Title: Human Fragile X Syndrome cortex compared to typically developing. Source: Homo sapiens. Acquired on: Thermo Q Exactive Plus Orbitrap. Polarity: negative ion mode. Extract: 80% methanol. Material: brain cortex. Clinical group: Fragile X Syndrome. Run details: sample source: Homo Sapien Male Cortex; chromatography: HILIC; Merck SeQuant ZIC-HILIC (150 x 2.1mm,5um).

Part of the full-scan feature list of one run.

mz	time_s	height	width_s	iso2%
339.200	94	8.1e5	22	-
293.180	94	7.1e5	17	-
312.172	95	6.0e5	17	5
103.501	97	7.1e5	7	-
311.169	97	3.3e6	19	-
265.148	98	3.8e6	14	4
297.153	98	1.9e6	16	3
76.969	98	4.3e5	44	-
255.233	99	1.5e7	22	2
931.497	100	1.7e7	13	-
917.481	100	8.5e6	13	-
106.040	100	2.7e6	20	-
945.512	100	1.2e6	12	-
107.035	100	8.8e5	20	-
103.557	100	8.4e5	9	-
132.056	100	6.2e5	20	-
83.024	100	5.3e5	20	-
103.613	100	4.8e5	12	-
145.051	100	4.3e5	19	-
101.944	100	4.3e5	12	-
102.000	100	4.0e5	13	-
599.321	101	5.2e6	23	7
568.269	101	1.1e6	22	7
227.201	101	8.1e5	18	-
240.979	102	9.2e5	9	4
524.300	102	5.4e5	28	-
597.306	102	4.5e5	22	-
199.170	103	2.5e6	13	-
619.290	103	9.7e5	20	-
252.074	103	7.8e5	10	12
248.080	103	4.0e5	14	-
185.154	106	4.2e5	13	-
571.290	107	9.9e5	26	-
93.033	109	1.2e6	10	-
171.138	109	7.7e5	12	-
157.123	110	1.1e7	10	-
731.698	110	1.1e6	12	-
722.354	110	4.5e5	13	-
249.113	111	6.1e5	9	-
109.040	114	3.9e5	10	-
143.107	116	1.5e6	10	-
163.076	117	7.8e5	9	-
242.176	119	2.1e6	7	-
303.139	119	8.8e5	6	5
717.694	122	2.0e7	6	-
708.351	122	8.5e6	6	-
727.037	122	1.7e6	6	-
79.782	122	1.2e6	4	-
79.745	122	1.1e6	4	-
129.091	122	7.3e5	7	-
243.171	122	6.2e5	6	-
78.744	122	5.0e5	4	-
187.006	122	4.6e5	13	-
78.707	122	4.5e5	4	-
79.857	122	4.3e5	6	-
285.126	122	8.6e5	4	4
611.043	123	1.4e6	4	-
115.075	123	1.2e6	9	-
610.792	123	1.1e6	4	-
237.124	123	1.1e6	6	-
229.156	123	7.6e5	6	-
621.546	123	7.1e5	4	-
165.055	123	6.4e5	7	-
621.295	123	5.8e5	4	-
604.036	123	5.8e5	3	-
603.785	123	4.6e5	4	-
214.145	123	4.1e5	4	-
207.012	123	4.0e5	12	-
236.093	123	2.7e6	4	-
202.108	124	2.1e6	6	-
89.023	132	2.4e6	23	-
76.969	138	4.0e5	9	-
166.053	139	8.5e5	75	-
213.963	139	6.1e5	16	9
106.040	143	2.8e6	20	1
107.035	143	1.0e6	17	-
145.051	143	4.5e5	12	-
263.104	144	5.1e5	62	-
83.024	146	5.0e5	13	-
109.040	146	4.2e5	13	-
134.006	148	4.9e5	26	-
76.969	148	3.9e5	14	-
150.055	149	2.4e6	19	-
89.023	149	2.3e6	6	-
166.053	158	7.8e5	6	-
89.023	162	2.3e6	16	-
102.055	162	4.4e5	12	-
166.053	165	8.1e5	6	-
107.035	169	4.7e5	9	-
83.024	169	4.3e5	13	-
76.969	169	4.0e5	14	-
166.053	171	7.6e5	6	-
102.055	178	4.0e5	14	-
276.001	178	2.7e6	18	9
190.054	182	2.1e6	55	-
121.040	184	1.3e6	22	-
188.035	184	5.7e5	35	-
121.028	185	4.2e5	40	-
89.023	188	2.1e6	9	-
260.024	191	9.6e5	17	-
